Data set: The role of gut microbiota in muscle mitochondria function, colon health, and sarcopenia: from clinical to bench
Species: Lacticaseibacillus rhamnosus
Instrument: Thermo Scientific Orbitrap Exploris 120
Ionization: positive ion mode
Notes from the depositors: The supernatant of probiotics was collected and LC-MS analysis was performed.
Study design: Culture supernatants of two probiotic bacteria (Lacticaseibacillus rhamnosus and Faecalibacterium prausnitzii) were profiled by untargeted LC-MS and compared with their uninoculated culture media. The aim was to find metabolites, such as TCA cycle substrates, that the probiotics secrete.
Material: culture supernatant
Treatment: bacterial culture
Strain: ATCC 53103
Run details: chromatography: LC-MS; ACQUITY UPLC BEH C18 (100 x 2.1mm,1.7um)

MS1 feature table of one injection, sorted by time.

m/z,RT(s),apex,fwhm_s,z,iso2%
403.2,229,6.7e5,5,-,-
767.4,230,5.0e6,4,1,9
286.1,230,4.1e6,3,-,-
804.4,230,3.5e6,3,1,15
347.2,230,2.9e6,3,-,-
436.2,230,2.8e6,4,1,25
290.1,230,2.0e6,5,-,-
488.2,230,1.6e6,4,-,-
570.3,230,1.4e6,5,-,-
361.2,230,1.2e6,4,-,-
843.4,230,1.1e6,6,1,-
302.1,230,1.0e6,5,-,-
681.3,230,5.4e5,7,-,-
642.3,230,5.2e5,3,-,-
241.1,230,5.2e5,3,-,-
774.3,230,4.9e5,5,1,-
270.2,231,7.3e6,5,1,8
972.4,231,1.6e6,3,1,17
198.1,231,1.4e6,3,-,-
288.1,231,1.3e6,4,1,-
714.3,231,1.3e6,4,-,-
238.0,231,1.2e6,3,-,-
442.2,231,1.0e6,4,-,-
384.2,231,9.4e5,3,1,-
404.2,231,8.2e5,5,-,-
251.1,231,6.7e5,4,-,-
430.2,231,6.0e5,4,-,-
994.4,231,5.8e5,3,-,-
752.4,231,5.8e5,4,-,-
572.3,231,5.5e5,10,-,-
252.1,231,5.5e6,11,1,-
450.3,231,5.4e6,5,1,-
342.1,231,3.5e6,7,-,-
303.2,231,3.0e6,3,-,-
304.2,231,2.6e6,3,-,-
203.1,231,2.3e6,4,1,-
274.2,231,2.1e6,5,-,-
409.2,231,2.0e6,4,-,-
414.2,231,2.0e6,4,-,-
154.1,231,1.9e6,3,-,-
457.3,231,1.7e6,3,-,-
456.2,231,1.5e6,5,-,-
535.8,231,1.2e6,4,-,-
562.3,231,1.1e6,3,1,-
331.2,231,1.1e6,3,-,-
400.3,231,9.7e5,3,-,-
366.1,231,8.8e5,4,1,-
446.2,231,7.8e5,4,-,-
687.3,231,7.1e5,4,-,-
536.3,231,6.8e5,4,-,-
256.1,231,6.7e5,5,-,-
187.1,231,6.7e5,3,-,-
567.2,231,5.3e5,4,-,-
482.3,231,5.1e5,3,-,-
316.2,231,4.8e5,5,-,-
821.4,232,4.3e6,7,1,14
529.3,232,3.0e6,3,1,-
551.2,232,2.1e6,3,-,-
825.4,232,2.0e6,3,1,28
630.3,232,1.9e6,11,1,-
391.2,232,1.9e6,5,1,-
817.4,232,1.7e6,3,-,-
816.9,232,1.7e6,3,1,-
323.1,232,1.6e6,5,1,-
828.4,232,1.5e6,3,-,-
374.2,232,1.5e6,5,-,-
827.9,232,1.5e6,3,1,-
890.9,232,1.5e6,3,-,-
561.3,232,1.4e6,3,-,-
825.9,232,1.3e6,4,-,-
890.4,232,1.3e6,3,-,-
277.1,232,1.2e6,5,-,-
659.3,232,8.0e5,3,-,-
431.2,232,7.4e5,5,-,-
689.3,232,7.1e5,3,-,-
489.2,232,6.0e5,5,-,-
226.1,232,6.0e5,4,-,-
686.9,232,5.8e5,4,1,-
839.4,232,5.6e5,3,1,-
647.3,232,5.4e5,5,-,-
365.1,232,5.1e5,8,-,-
242.1,233,7.6e6,4,-,-
471.3,233,2.3e6,3,-,-
426.2,233,1.1e6,4,-,-
240.1,233,8.7e5,3,-,-
418.2,233,5.4e5,3,-,-
246.2,233,3.9e6,4,-,-
257.1,233,2.9e6,3,-,-
553.8,233,2.5e6,5,1,-
554.3,233,1.6e6,4,-,-
586.3,233,1.4e6,3,1,-
585.3,233,1.4e6,3,-,-
285.1,233,1.1e6,3,-,-
396.2,233,9.5e5,5,-,-
501.2,233,8.6e5,5,-,-
341.1,233,8.6e5,4,-,-
835.4,233,8.0e5,4,-,-
388.3,233,7.7e5,5,-,-
225.1,233,6.7e5,7,-,-
608.3,233,6.3e5,7,-,-
781.3,233,5.4e5,4,-,-
88.0,234,5.5e6,3,-,-
295.1,234,2.9e6,5,-,-
116.0,234,2.7e6,3,-,-
268.1,234,2.4e6,6,-,-
250.1,234,2.2e6,6,-,-
74.0,234,1.5e6,3,-,-
357.2,234,1.1e6,7,-,-
715.4,234,1.0e6,5,-,-
628.3,234,9.0e5,5,-,-
395.2,234,8.9e5,5,-,-
507.3,234,6.8e5,5,-,-
445.2,234,5.9e5,4,-,-
434.2,234,5.7e5,5,-,-
550.2,234,4.9e5,5,-,-
318.1,235,7.8e6,4,1,-
390.2,235,3.5e6,3,-,-
220.1,235,3.3e6,8,-,-
393.1,235,2.2e6,3,1,-
800.4,235,1.9e6,3,1,23
412.1,235,1.3e6,3,-,-
715.9,235,8.2e5,5,-,-
717.9,235,7.3e5,5,1,-
415.1,235,6.7e5,3,-,-
462.2,235,4.9e5,4,-,-
317.1,235,5.8e6,3,-,-
343.2,235,4.4e6,3,1,-
333.2,235,3.3e6,3,1,-
375.2,235,2.7e6,3,-,-
797.4,235,2.5e6,5,1,15
383.2,235,2.4e6,7,-,-
819.4,235,1.6e6,4,1,-
919.5,235,1.4e6,3,1,-
720.4,235,1.2e6,8,-,-
854.4,235,8.9e5,4,-,-
430.2,235,8.3e5,3,-,-
845.9,235,7.6e5,3,-,-
520.2,235,7.3e5,4,-,-
706.9,235,7.3e5,5,1,-
941.4,235,6.8e5,5,1,-
677.3,235,6.7e5,3,-,-
853.9,235,6.6e5,4,1,-
718.4,235,5.8e5,5,-,-
690.3,235,5.3e5,9,-,-
845.4,235,4.9e5,3,1,-
856.4,235,4.8e5,4,1,-
629.3,236,4.2e6,5,-,-
651.3,236,2.5e6,4,1,-
631.8,236,2.3e6,3,1,-
642.8,236,1.8e6,3,-,-
286.1,236,1.7e6,3,-,-
384.1,236,1.5e6,3,-,-
643.3,236,1.3e6,3,-,-
632.3,236,1.2e6,5,-,-
247.1,236,8.9e5,3,-,-
400.7,236,6.9e5,3,-,-
881.4,236,6.2e5,5,1,-
401.2,236,5.1e5,5,-,-
640.3,236,4.8e5,9,-,-
259.1,237,7.3e6,3,-,-
218.1,237,7.2e6,3,-,-
408.2,237,5.3e6,7,-,-
348.1,237,3.9e6,5,1,-
602.3,237,1.5e6,3,-,-
590.3,237,1.0e6,4,-,-
378.1,237,9.3e5,3,-,-
417.2,237,8.7e5,5,-,-
775.9,237,7.5e5,3,1,-
740.9,237,7.4e5,5,-,-
892.4,237,7.1e5,4,1,-
744.3,237,7.1e5,4,1,-
613.3,237,7.1e5,3,-,-
767.9,237,6.9e5,3,-,-
880.9,237,6.3e5,4,1,27
732.4,237,6.2e5,4,-,-
891.9,237,5.7e5,4,-,-
624.3,237,5.6e5,3,-,-
778.9,237,5.2e5,3,-,-
303.1,237,7.9e6,3,1,-
276.2,237,6.0e6,3,-,-
542.3,237,1.9e6,4,-,-
180.1,237,1.8e6,5,-,-
767.4,237,1.2e6,5,-,-
635.3,237,1.2e6,7,1,-
731.9,237,1.1e6,3,1,-
564.2,237,9.3e5,3,-,-
431.2,237,9.1e5,5,-,-
742.8,237,7.2e5,4,1,-
535.2,237,6.7e5,3,-,-
833.4,237,6.3e5,4,1,-
472.3,237,5.9e5,9,-,-
604.8,237,5.9e5,5,1,-
573.3,237,5.7e5,3,-,-
776.4,237,5.5e5,3,-,-
186.1,238,7.8e6,5,1,-
660.8,238,1.8e6,4,1,-
660.3,238,1.4e6,3,-,-
708.3,238,1.3e6,3,-,-
686.3,238,1.3e6,3,-,-
671.3,238,1.2e6,3,1,-
652.8,238,1.2e6,3,1,-
661.3,238,1.1e6,3,1,-
740.4,238,1.1e6,5,1,-
568.8,238,9.9e5,3,-,-
315.2,238,9.8e5,3,-,-
232.1,238,8.8e5,3,-,-
169.1,238,7.5e5,5,-,-
671.8,238,6.9e5,3,-,-
663.3,238,6.5e5,3,-,-
743.3,238,6.5e5,5,-,-
589.3,238,6.2e5,3,-,-
567.3,238,5.9e5,3,-,-
721.4,238,4.9e5,12,-,-
533.3,238,4.9e5,4,-,-
440.2,239,3.7e6,3,1,-
360.7,239,1.4e6,3,-,-
709.4,239,1.3e6,3,-,-
639.3,239,1.2e6,5,-,-
219.1,239,9.4e5,5,-,-
347.2,239,9.1e5,3,-,-
786.4,239,8.7e5,3,1,-
487.3,239,7.9e5,3,-,-
511.2,239,7.0e5,11,-,-
670.3,239,6.9e5,5,-,-
646.3,239,6.1e5,4,-,-
725.8,239,1.4e6,3,1,-
360.2,239,1.1e6,5,-,-
413.2,239,9.0e5,4,-,-
751.3,239,5.1e5,4,-,-
509.3,239,5.0e5,11,1,-
461.2,239,4.9e5,3,-,-
582.3,240,6.3e6,3,1,-
343.2,240,5.5e6,3,1,6
723.4,240,2.4e6,4,-,-
729.3,240,2.1e6,3,-,-
248.1,240,2.1e6,4,-,-
714.9,240,1.5e6,4,-,-
301.1,240,1.4e6,5,-,-
723.9,240,1.4e6,4,-,-
726.3,240,1.3e6,5,-,-
715.4,240,1.1e6,3,-,-
861.9,240,1.0e6,3,1,-
684.3,240,8.0e5,3,1,-
862.4,240,7.3e5,3,-,-
479.3,240,6.5e5,9,1,-
664.8,240,6.2e5,5,-,-
609.8,240,5.6e5,4,-,-
864.4,240,5.4e5,3,1,-
864.9,240,5.3e5,3,-,-
565.8,240,5.1e5,3,-,-
272.1,241,5.4e6,3,-,-
545.3,241,3.4e6,4,-,-
274.1,241,1.8e6,4,-,-
868.4,241,1.4e6,3,1,17
599.3,241,1.2e6,6,-,-
398.2,241,1.1e6,4,1,-
551.3,241,1.0e6,3,1,-
957.4,241,9.3e5,4,1,-
486.2,241,6.8e5,3,-,-
329.2,241,6.3e5,6,-,-
808.4,241,5.6e5,4,-,-
561.8,241,5.4e5,5,-,-
544.8,241,6.1e6,5,1,-
897.9,241,3.5e6,3,1,-
897.4,241,3.4e6,3,1,-
351.2,241,2.7e6,6,1,-
888.9,241,2.1e6,3,1,-
335.2,241,2.0e6,4,1,-
889.4,241,1.9e6,3,-,-
442.2,241,1.8e6,3,1,-
935.5,241,1.8e6,3,1,15
447.2,241,1.2e6,3,-,-
669.4,241,1.1e6,3,-,-
241.1,241,1.0e6,3,-,-
325.0,241,9.9e5,3,-,-
320.1,241,7.2e5,10,-,-
1088.5,241,6.9e5,5,1,-
491.2,241,6.8e5,3,-,-
397.3,241,5.7e5,4,-,-
389.2,242,7.9e6,3,1,-
610.3,242,7.4e6,4,1,-
310.1,242,7.2e6,4,1,-
612.3,242,4.4e6,4,1,-
556.3,242,3.5e6,4,1,-
436.2,242,2.9e6,5,1,-
699.4,242,2.4e6,4,1,-
292.1,242,2.1e6,4,-,-
899.9,242,1.7e6,3,1,-
527.3,242,1.7e6,4,-,-
699.9,242,1.7e6,5,-,-
647.4,242,1.7e6,4,1,8
736.4,242,1.5e6,3,1,-
531.2,242,1.1e6,3,-,-
900.4,242,1.0e6,5,1,-
806.4,242,7.8e5,3,1,-
626.3,242,7.6e5,3,1,-
588.3,242,7.1e5,3,-,-
512.3,242,6.6e5,3,-,-
359.2,242,6.4e5,4,-,-
346.2,242,6.1e5,3,-,-
809.9,242,5.6e5,3,-,-
808.9,242,5.1e5,4,-,-
800.9,242,5.0e5,5,-,-
791.4,242,4.7e5,5,-,-
259.1,243,6.9e6,5,1,-
628.3,243,4.3e6,3,-,-
317.1,243,3.5e6,3,-,-
355.2,243,3.4e6,5,1,-
854.4,243,2.0e6,3,1,26
502.2,243,1.4e6,7,-,-
376.2,243,9.1e5,5,-,-
373.2,243,7.1e5,3,-,-
444.2,243,6.8e5,4,-,-
377.2,243,6.5e5,3,-,-
876.4,243,6.2e5,5,-,-
809.4,243,5.4e5,3,1,-
363.2,243,5.3e5,5,-,-
302.1,243,4.6e5,6,-,-
756.4,243,5.4e6,3,1,12
906.4,243,3.7e6,5,1,27
262.1,243,2.6e6,7,-,-
778.3,243,2.2e6,3,1,-
231.1,243,2.1e6,3,-,-
430.2,243,1.8e6,3,-,-
928.4,243,1.3e6,4,1,25
576.3,243,1.2e6,4,-,-
227.7,243,1.1e6,5,-,-
730.3,243,1.1e6,3,1,-
813.4,243,8.4e5,3,1,-
464.7,243,7.2e5,3,-,-
374.2,243,6.6e5,3,-,-
211.1,243,5.4e5,4,-,-
581.3,243,5.3e5,3,-,-
794.3,243,4.7e5,5,-,-
176.1,243,4.7e5,3,-,-
230.1,244,5.7e6,4,-,-
454.3,244,3.3e6,5,1,9
205.1,244,3.2e6,3,1,-
213.1,244,3.1e6,5,-,-
273.1,244,2.2e6,5,-,-
575.3,244,1.5e6,3,-,-
575.8,244,9.8e5,4,-,-
687.4,244,8.8e5,4,-,-
576.8,244,7.6e5,5,-,-
586.3,244,7.3e5,3,-,-
755.4,244,7.1e5,3,-,-
753.8,244,5.6e5,4,-,-
1149.6,244,5.2e5,3,1,-
748.4,244,4.9e5,6,1,-
621.3,244,4.8e5,5,-,-
286.1,245,7.7e6,3,-,-
528.3,245,7.6e6,3,1,4
370.7,245,7.3e6,3,1,-
408.2,245,5.2e6,3,1,-
740.4,245,4.8e6,3,1,8
837.5,245,4.8e6,3,1,9
419.7,245,4.7e6,4,1,-
371.2,245,2.8e6,3,-,-
634.3,245,2.0e6,3,-,-
783.4,245,1.8e6,3,1,-
303.1,245,1.6e6,4,-,-
446.2,245,1.5e6,4,-,-
227.1,245,1.4e6,3,-,-
190.1,245,1.1e6,3,-,-
681.3,245,1.1e6,3,1,-
594.3,245,8.2e5,7,-,-
672.8,245,7.1e5,5,1,-
753.3,245,6.4e5,4,-,-
604.3,245,6.1e5,4,-,-
427.7,245,5.7e5,3,-,-
805.4,245,5.5e5,3,-,-
415.2,245,5.3e5,3,-,-
653.4,245,3.8e6,3,1,17
248.2,245,3.5e6,3,1,-
275.1,245,3.3e6,5,-,-
922.4,245,1.2e6,3,1,20
872.5,245,8.0e5,3,1,-
580.3,245,7.6e5,7,-,-
412.2,245,7.4e5,3,-,-
873.0,245,6.6e5,3,1,-
580.8,245,5.1e5,7,-,-
463.2,245,5.0e5,5,-,-
577.3,245,4.9e5,5,-,-
678.3,246,3.7e6,3,1,7
287.1,246,3.6e6,3,-,-
844.4,246,1.7e6,3,1,15
315.2,246,1.3e6,4,1,-
591.3,246,1.1e6,3,1,-
503.2,246,6.9e5,3,-,-
591.8,246,6.2e5,3,-,-
278.1,247,3.0e6,4,-,-
296.1,247,2.8e6,4,-,-
798.3,247,1.9e6,3,1,-
381.1,247,1.8e6,4,-,-
282.1,247,1.6e6,5,-,-
293.1,247,1.4e6,3,-,-
802.3,247,1.3e6,4,1,28
192.1,247,7.4e5,5,-,-
264.1,247,6.9e5,5,-,-
464.2,247,6.4e5,3,-,-
